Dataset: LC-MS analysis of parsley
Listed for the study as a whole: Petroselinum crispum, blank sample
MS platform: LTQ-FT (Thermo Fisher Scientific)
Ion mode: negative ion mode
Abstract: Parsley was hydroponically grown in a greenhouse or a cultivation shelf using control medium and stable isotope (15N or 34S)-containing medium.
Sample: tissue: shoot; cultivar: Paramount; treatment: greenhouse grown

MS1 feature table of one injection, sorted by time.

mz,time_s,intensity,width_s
833.3091,2569,4.0e4,18
639.1574,2569,2.7e4,12
581.6372,2569,2.5e4,17
565.1572,2569,2.3e4,20
873.2690,2569,2.2e4,13
735.2256,2569,2.1e4,14
471.1878,2569,2.0e4,17
663.1936,2572,7.3e4,16
919.3103,2572,5.0e4,24
719.2776,2572,4.8e4,12
897.2310,2572,3.9e4,14
861.4132,2572,3.7e4,12
557.1884,2572,3.0e4,16
454.1724,2572,2.9e4,12
767.2782,2572,2.7e4,12
1021.3207,2572,2.4e4,14
552.5502,2572,1.9e4,15
945.3247,2572,1.9e4,11
697.2351,2574,7.8e4,14
547.1678,2574,2.7e4,18
619.2249,2574,2.6e4,14
977.3682,2574,2.6e4,12
526.2569,2574,2.3e4,8
480.4967,2574,2.2e4,32
667.2248,2575,4.1e4,14
827.2045,2575,3.2e4,14
393.1770,2575,2.3e4,14
875.3920,2577,4.7e4,12
841.3501,2577,3.4e4,12
441.1770,2577,3.1e4,16
857.1997,2577,3.0e4,12
715.2462,2577,2.2e4,23
337.0932,2579,8.1e4,22
783.2353,2579,7.2e4,14
651.2673,2579,3.9e4,16
1005.3100,2579,2.7e4,14
695.2193,2581,7.9e4,17
749.1936,2581,4.4e4,15
957.2518,2581,3.5e4,15
341.1246,2583,6.9e4,14
613.2144,2583,5.0e4,15
771.1989,2583,4.7e4,22
649.2353,2583,3.3e4,14
631.2613,2583,3.2e4,14
387.1300,2583,3.1e4,14
753.2251,2583,2.8e4,15
559.2976,2583,2.4e4,14
345.1558,2583,2.3e4,17
650.0282,2583,2.2e4,19
833.3449,2585,4.1e4,15
1007.3617,2585,2.4e4,16
581.6301,2585,2.3e4,10
837.3759,2585,2.1e4,17
655.2822,2585,1.9e4,16
593.2817,2587,4.5e4,20
688.2244,2587,4.5e4,10
663.2871,2587,3.8e4,16
803.3346,2587,2.5e4,12
517.1201,2587,2.0e4,20
734.2301,2589,4.0e4,10
809.2877,2589,2.3e4,26
873.3393,2589,2.1e4,18
973.4496,2591,6.4e4,14
454.1656,2591,3.7e4,16
526.2324,2591,2.7e4,35
650.0475,2591,2.6e4,12
977.4810,2591,2.2e4,12
1095.4869,2593,3.2e4,12
629.2455,2593,3.0e4,18
1137.2941,2593,2.4e4,22
617.2088,2593,2.4e4,16
405.1768,2593,2.0e4,18
543.1723,2595,8.5e4,14
581.6419,2595,3.4e4,11
526.2474,2595,3.1e4,12
480.4873,2595,2.3e4,18
1005.3823,2595,2.1e4,14
947.2461,2595,2.0e4,14
650.0612,2597,2.8e4,14
881.4027,2597,2.5e4,14
690.6878,2597,2.0e4,24
581.6328,2599,3.1e4,26
435.1302,2599,2.1e4,20
645.2038,2599,1.9e4,20
969.4187,2601,6.4e4,22
517.1568,2601,3.9e4,24
613.9455,2601,2.5e4,18
497.1669,2601,1.9e4,14
697.3651,2603,7.7e4,16
591.2661,2603,5.1e4,32
734.2300,2603,4.7e4,12
688.2246,2603,4.1e4,12
651.2506,2603,3.2e4,12
637.1413,2603,2.6e4,14
931.2880,2603,2.2e4,14
529.1571,2603,2.0e4,24
847.3245,2605,6.9e4,14
347.1715,2605,3.5e4,12
377.1821,2605,2.8e4,16
736.7093,2605,1.9e4,23
